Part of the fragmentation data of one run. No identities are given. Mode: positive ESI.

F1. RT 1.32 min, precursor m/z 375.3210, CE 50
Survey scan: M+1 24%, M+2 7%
Vs [above 50% of base peak]: 59.100, 93.819, 107.340, 109.440, 154.495, 164.206

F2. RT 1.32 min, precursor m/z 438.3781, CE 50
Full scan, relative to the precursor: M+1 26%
Vs [above 50% of base peak]: 50.694, 89.060

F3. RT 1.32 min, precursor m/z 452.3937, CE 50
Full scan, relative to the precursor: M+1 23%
Vs [above 50% of base peak]: 61.004, 89.060, 180.886, 372.031

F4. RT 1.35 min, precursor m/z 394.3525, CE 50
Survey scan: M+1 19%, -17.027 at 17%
Vs [above 50% of base peak]: 59.925, 60.608, 62.674, 67.220, 89.059, 94.692, 97.182, 132.443, 158.725, 323.258

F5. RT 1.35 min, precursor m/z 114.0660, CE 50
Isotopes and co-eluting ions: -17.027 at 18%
Vs [above 50% of base peak]: 44.049, 114.066
S [15-50%]: 82.048

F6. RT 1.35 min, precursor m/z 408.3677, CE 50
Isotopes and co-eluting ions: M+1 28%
Vs [above 50% of base peak]: 59.820, 94.434, 184.896, 234.859, 319.176, 324.430

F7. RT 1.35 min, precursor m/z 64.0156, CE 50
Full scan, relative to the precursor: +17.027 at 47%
Vs [above 50% of base peak]: 51.733, 52.759, 54.909, 56.437

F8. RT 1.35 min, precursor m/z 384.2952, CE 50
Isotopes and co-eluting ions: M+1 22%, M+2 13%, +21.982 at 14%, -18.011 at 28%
Vs [above 50% of base peak]: 51.841, 88.820, 124.365, 134.351, 181.764, 190.969

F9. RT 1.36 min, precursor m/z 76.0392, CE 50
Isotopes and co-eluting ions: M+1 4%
Vs [above 50% of base peak]: 76.039
S [15-50%]: 47.208

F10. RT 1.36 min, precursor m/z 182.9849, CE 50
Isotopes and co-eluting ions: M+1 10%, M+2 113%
Vs [above 50% of base peak]: 42.542, 68.045, 71.207, 92.496, 154.238

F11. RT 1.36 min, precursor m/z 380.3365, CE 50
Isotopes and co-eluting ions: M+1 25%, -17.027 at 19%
Vs [above 50% of base peak]: 64.341, 74.604, 93.897, 104.595, 192.767, 193.816

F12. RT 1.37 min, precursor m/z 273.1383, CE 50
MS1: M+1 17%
Vs [above 50% of base peak]: 57.894, 167.073, 180.082, 273.142

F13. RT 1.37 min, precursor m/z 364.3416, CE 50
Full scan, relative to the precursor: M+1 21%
Vs [above 50% of base peak]: 50.313, 60.138, 152.487, 155.160, 160.901

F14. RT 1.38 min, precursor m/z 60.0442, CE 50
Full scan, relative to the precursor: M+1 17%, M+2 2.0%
Vs [above 50% of base peak]: 60.044
S [15-50%]: 43.018
W [below 4%]: 42.034

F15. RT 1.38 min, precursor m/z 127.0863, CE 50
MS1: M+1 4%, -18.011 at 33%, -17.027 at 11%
Vs [above 50% of base peak]: 45.034, 127.087
S [15-50%]: 43.697

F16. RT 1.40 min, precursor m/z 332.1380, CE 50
Vs [above 50% of base peak]: 91.054
S [15-50%]: 58.065, 240.268

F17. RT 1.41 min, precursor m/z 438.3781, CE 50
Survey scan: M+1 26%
Vs [above 50% of base peak]: 65.869, 69.718, 78.517, 86.523, 89.060, 93.250, 99.717, 384.587, 406.974

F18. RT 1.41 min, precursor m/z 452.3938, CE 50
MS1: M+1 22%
Vs [above 50% of base peak]: 133.561, 139.875, 228.428, 376.287

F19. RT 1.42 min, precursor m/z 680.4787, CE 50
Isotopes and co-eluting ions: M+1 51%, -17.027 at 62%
Vs [above 50% of base peak]: 132.015, 237.826, 302.361, 605.378, 632.621

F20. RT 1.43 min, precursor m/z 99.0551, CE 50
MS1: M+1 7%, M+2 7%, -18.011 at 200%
Vs [above 50% of base peak]: 82.065, 99.055

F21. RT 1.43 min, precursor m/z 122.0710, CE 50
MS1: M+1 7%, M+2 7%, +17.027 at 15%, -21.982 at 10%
Vs [above 50% of base peak]: 122.071
S [15-50%]: 69.884, 81.045, 82.053

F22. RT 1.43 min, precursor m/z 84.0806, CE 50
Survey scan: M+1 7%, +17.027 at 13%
Vs [above 50% of base peak]: 42.034
S [15-50%]: 84.081

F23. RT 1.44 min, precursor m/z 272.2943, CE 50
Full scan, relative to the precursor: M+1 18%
Vs [above 50% of base peak]: 272.296
S [15-50%]: 57.070, 73.882, 94.011, 153.008

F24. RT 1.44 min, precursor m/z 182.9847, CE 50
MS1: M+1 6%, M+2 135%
Vs [above 50% of base peak]: 113.964
S [15-50%]: 46.000, 74.953, 93.054, 97.969, 178.171

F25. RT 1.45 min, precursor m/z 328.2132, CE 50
Vs [above 50% of base peak]: 54.634, 77.835, 116.837, 185.186

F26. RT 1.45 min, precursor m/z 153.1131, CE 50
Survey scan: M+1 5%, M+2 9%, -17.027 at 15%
Vs [above 50% of base peak]: 153.138

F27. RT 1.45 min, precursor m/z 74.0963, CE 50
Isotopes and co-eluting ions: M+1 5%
Vs [above 50% of base peak]: 74.096
M [4-15%]: 46.065

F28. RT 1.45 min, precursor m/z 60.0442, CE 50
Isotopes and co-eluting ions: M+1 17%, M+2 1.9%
Vs [above 50% of base peak]: 60.044
S [15-50%]: 43.018

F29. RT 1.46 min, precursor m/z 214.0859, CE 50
Vs [above 50% of base peak]: 168.081, 186.091, 214.088
S [15-50%]: 104.888, 114.098, 121.158, 129.994

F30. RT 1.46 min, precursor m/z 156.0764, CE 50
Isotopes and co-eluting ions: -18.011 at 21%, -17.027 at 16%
Vs [above 50% of base peak]: 49.516, 51.972, 55.076, 67.780, 78.577

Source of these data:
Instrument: Thermo Orbitrap Exploris 240
Run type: blank
Title: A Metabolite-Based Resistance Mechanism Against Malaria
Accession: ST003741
